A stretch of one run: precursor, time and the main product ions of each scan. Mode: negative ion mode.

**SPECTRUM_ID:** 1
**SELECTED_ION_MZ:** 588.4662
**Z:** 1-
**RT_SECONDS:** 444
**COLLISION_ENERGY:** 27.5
(91.975;6)
(91.980;2)
(104.018;2)
(127.841;2)
(276.010;3)
(362.958;3)
(436.420;2)
(588.467;100)

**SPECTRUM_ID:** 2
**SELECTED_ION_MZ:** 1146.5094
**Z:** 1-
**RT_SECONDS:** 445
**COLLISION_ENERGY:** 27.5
(91.978;41)
(102.887;10)
(112.987;100)
(134.165;11)
(180.974;13)
(191.160;9)
(203.261;9)

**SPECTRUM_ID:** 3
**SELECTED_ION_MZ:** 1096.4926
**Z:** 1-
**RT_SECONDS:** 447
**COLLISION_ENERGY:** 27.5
(91.974;38)
(112.987;100)
(129.977;15)
(180.973;12)
(240.763;11)

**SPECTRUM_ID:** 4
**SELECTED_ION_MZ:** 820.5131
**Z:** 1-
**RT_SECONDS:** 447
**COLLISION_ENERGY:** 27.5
(91.976;34)
(227.215;27)
(279.233;94)
(303.232;100)
(327.798;18)
(327.909;17)
(729.371;18)
(770.812;19)

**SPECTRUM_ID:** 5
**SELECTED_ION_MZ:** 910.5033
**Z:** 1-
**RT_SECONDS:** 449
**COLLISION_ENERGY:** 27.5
(91.972;17)
(91.979;18)
(112.987;100)
(143.094;8)
(524.570;8)
(617.162;8)
(687.804;8)

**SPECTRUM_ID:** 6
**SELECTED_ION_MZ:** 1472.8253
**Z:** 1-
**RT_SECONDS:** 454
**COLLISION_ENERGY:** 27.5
(262.095;24)
(288.205;27)
(296.027;25)
(298.248;24)
(306.084;100)
(386.860;23)
(474.212;22)
(631.416;26)
(665.598;24)
(822.539;24)
(900.363;24)
(1065.898;25)
(1188.385;25)
(1220.734;25)
(1472.813;62)

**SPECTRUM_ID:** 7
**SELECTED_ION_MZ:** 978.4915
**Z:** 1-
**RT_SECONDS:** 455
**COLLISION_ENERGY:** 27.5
(91.972;55)
(91.978;89)
(112.987;100)
(176.146;26)
(409.279;31)
(900.413;32)

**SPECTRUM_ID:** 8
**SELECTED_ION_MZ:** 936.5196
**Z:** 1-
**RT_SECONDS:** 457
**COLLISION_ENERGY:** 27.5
(82.021;3)
(91.973;12)
(102.909;4)
(112.987;100)
(132.858;4)
(294.797;6)
(470.833;5)
(697.677;5)
(702.148;5)
(744.662;6)
(756.349;5)

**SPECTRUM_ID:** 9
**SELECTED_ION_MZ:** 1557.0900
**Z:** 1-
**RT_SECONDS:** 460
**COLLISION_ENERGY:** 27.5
(117.470;10)
(121.936;10)
(142.043;12)
(159.684;10)
(173.442;12)
(182.338;12)
(191.955;14)
(218.120;13)
(253.217;28)
(279.233;100)
(355.973;15)
(457.943;17)
(617.174;17)
(740.524;39)
(1179.990;20)
(1385.509;22)

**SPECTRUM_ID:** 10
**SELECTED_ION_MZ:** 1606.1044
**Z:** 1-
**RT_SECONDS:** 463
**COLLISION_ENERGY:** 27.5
(112.987;4)
(177.549;4)
(230.624;5)
(253.218;20)
(254.220;5)
(259.244;6)
(274.877;4)
(279.233;100)
(280.236;24)
(303.234;54)
(304.237;11)
(343.772;4)
(504.309;8)
(740.527;11)
(790.539;13)
(791.547;12)
(1264.850;7)
(1288.168;7)

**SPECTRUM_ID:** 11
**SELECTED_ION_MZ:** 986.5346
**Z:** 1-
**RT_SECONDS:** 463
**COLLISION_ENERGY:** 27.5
(91.978;9)
(98.877;3)
(105.047;3)
(112.987;100)
(158.032;3)
(775.690;3)
(833.112;4)

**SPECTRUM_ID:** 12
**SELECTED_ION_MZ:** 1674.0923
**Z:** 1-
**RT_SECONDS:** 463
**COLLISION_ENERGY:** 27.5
(145.652;47)
(147.560;48)
(202.712;63)
(279.233;80)
(303.235;80)
(363.690;75)
(394.049;84)
(512.915;77)
(785.712;93)
(1054.248;98)
(1393.195;100)

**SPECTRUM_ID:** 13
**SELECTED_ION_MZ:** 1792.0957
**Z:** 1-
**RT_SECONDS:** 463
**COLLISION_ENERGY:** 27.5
(126.288;38)
(143.439;45)
(182.158;52)
(190.069;59)
(239.161;60)
(290.159;74)
(303.233;100)
(487.390;68)
(494.499;68)
(902.642;80)
(1521.242;90)
(1528.072;94)

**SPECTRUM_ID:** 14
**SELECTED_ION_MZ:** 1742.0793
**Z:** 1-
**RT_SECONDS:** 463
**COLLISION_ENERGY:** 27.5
(135.004;40)
(187.111;44)
(191.478;49)
(455.548;57)
(578.732;62)
(650.534;67)
(919.843;100)

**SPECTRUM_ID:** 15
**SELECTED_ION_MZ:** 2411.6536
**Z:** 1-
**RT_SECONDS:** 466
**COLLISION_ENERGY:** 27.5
(177.211;23)
(275.118;28)
(279.233;100)
(285.831;26)
(303.233;71)
(390.855;34)
(790.535;44)
(952.471;44)
(1136.153;47)
(1832.784;57)
(1875.857;50)

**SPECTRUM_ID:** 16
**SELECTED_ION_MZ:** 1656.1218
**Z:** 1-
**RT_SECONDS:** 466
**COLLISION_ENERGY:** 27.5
(121.152;3)
(129.408;3)
(154.400;3)
(219.073;4)
(242.066;4)
(259.243;5)
(265.461;5)
(279.233;58)
(280.236;13)
(303.233;100)
(304.234;29)
(308.582;5)
(328.674;5)
(471.500;5)
(780.039;6)
(790.536;25)
(791.547;16)
(1554.420;7)

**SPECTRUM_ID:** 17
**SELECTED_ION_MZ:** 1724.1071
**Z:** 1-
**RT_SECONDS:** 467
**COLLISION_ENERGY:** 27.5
(119.570;23)
(133.655;27)
(166.020;29)
(195.112;33)
(196.703;37)
(303.234;100)
(309.943;38)
(350.278;42)
(1622.608;59)

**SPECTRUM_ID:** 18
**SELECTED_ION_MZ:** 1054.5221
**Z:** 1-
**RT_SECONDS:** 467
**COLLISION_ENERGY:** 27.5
(91.976;22)
(110.138;6)
(112.987;100)
(122.026;6)
(180.974;6)
(187.198;6)
(506.501;7)
(650.956;6)
(964.666;7)

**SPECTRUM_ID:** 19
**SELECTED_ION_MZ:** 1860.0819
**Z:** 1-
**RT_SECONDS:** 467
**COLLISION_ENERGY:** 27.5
(154.641;40)
(187.410;53)
(260.861;49)
(274.689;55)
(328.961;56)
(501.836;72)
(530.566;65)
(587.933;66)
(594.453;64)
(1295.384;78)
(1450.728;100)
(1572.768;83)

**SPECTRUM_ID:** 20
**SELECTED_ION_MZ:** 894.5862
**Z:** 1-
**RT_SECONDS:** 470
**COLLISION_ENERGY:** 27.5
(89.025;100)
(91.975;88)
(112.987;92)
(175.982;18)
(509.398;20)
(773.494;25)

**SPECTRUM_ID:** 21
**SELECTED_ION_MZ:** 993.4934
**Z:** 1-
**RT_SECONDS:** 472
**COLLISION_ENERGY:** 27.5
(74.040;9)
(91.972;31)
(91.978;66)
(152.997;26)
(198.931;10)
(241.013;25)
(247.271;11)
(255.233;52)
(256.992;11)
(303.232;59)
(391.227;26)
(403.174;11)
(553.279;29)
(557.218;11)
(575.156;11)
(857.518;100)

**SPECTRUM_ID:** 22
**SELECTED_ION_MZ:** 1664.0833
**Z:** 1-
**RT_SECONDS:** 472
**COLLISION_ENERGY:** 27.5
(132.126;20)
(133.324;17)
(241.012;80)
(245.218;25)
(255.234;55)
(303.233;60)
(324.848;29)
(419.725;32)
(501.427;35)
(548.285;38)
(580.224;31)
(660.561;35)
(778.793;44)
(840.092;37)
(857.519;100)
(858.528;97)
(958.007;34)
(1001.022;39)

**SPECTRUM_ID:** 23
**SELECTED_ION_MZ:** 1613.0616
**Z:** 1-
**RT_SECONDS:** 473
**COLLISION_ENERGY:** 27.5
(114.366;14)
(170.854;16)
(192.035;17)
(217.904;16)
(218.941;17)
(241.015;29)
(303.232;36)
(362.285;20)
(381.350;22)
(457.518;21)
(771.240;24)
(771.937;27)
(857.517;100)
(858.530;59)
(892.570;25)
(988.697;26)
(1325.956;34)
(1326.998;31)

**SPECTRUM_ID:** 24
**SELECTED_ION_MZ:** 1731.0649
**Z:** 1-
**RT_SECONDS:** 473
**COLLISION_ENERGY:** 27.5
(121.971;15)
(144.699;17)
(161.019;17)
(171.172;21)
(259.598;24)
(288.019;26)
(303.234;31)
(416.431;31)
(571.719;35)
(781.537;38)
(857.522;100)
(1584.068;40)

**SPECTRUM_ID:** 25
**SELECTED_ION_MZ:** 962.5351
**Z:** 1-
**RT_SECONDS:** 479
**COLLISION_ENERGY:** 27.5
(91.973;23)
(91.980;6)
(112.987;100)
(177.160;4)
(200.172;3)
(336.173;4)
(556.110;3)
(748.497;4)
(845.578;4)
(854.528;4)

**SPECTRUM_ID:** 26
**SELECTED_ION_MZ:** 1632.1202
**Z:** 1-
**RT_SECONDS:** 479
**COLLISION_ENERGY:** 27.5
(137.249;7)
(205.623;9)
(215.983;11)
(245.186;9)
(279.233;100)
(280.238;19)
(303.234;35)
(724.357;13)
(739.484;15)
(766.539;15)
(790.538;16)
(1387.308;15)

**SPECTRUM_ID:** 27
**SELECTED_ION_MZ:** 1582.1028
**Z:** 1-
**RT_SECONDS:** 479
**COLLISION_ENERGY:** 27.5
(153.210;8)
(279.232;100)
(707.639;12)
(740.529;16)
(766.546;17)
(1390.339;16)

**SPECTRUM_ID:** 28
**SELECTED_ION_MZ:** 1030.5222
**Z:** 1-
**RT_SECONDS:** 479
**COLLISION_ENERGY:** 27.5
(91.978;28)
(107.957;8)
(112.987;100)
(524.711;11)
(552.112;8)

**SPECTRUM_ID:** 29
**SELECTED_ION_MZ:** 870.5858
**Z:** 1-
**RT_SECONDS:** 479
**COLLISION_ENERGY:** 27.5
(89.025;100)
(91.978;23)
(119.981;8)
(145.076;8)
(246.756;10)
(279.233;31)
(743.765;8)

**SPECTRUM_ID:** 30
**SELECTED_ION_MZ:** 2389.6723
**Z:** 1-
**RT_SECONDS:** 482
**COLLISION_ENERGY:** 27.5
(169.860;9)
(177.074;10)
(206.869;10)
(210.021;9)
(216.645;8)
(230.259;10)
(271.450;10)
(279.233;100)
(452.435;11)
(491.635;12)
(766.540;29)
(1022.042;14)

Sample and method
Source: Mus musculus
Acquired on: Thermo Q Exactive Orbitrap
Material: blood plasma
Treatment: vehicle
Medium: high-fat diet
This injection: sample source: Plasma; diet: HFD; chromatography: Reversed phase; Thermo Acclaim C30 (150 x 2.1mm,3um)
Data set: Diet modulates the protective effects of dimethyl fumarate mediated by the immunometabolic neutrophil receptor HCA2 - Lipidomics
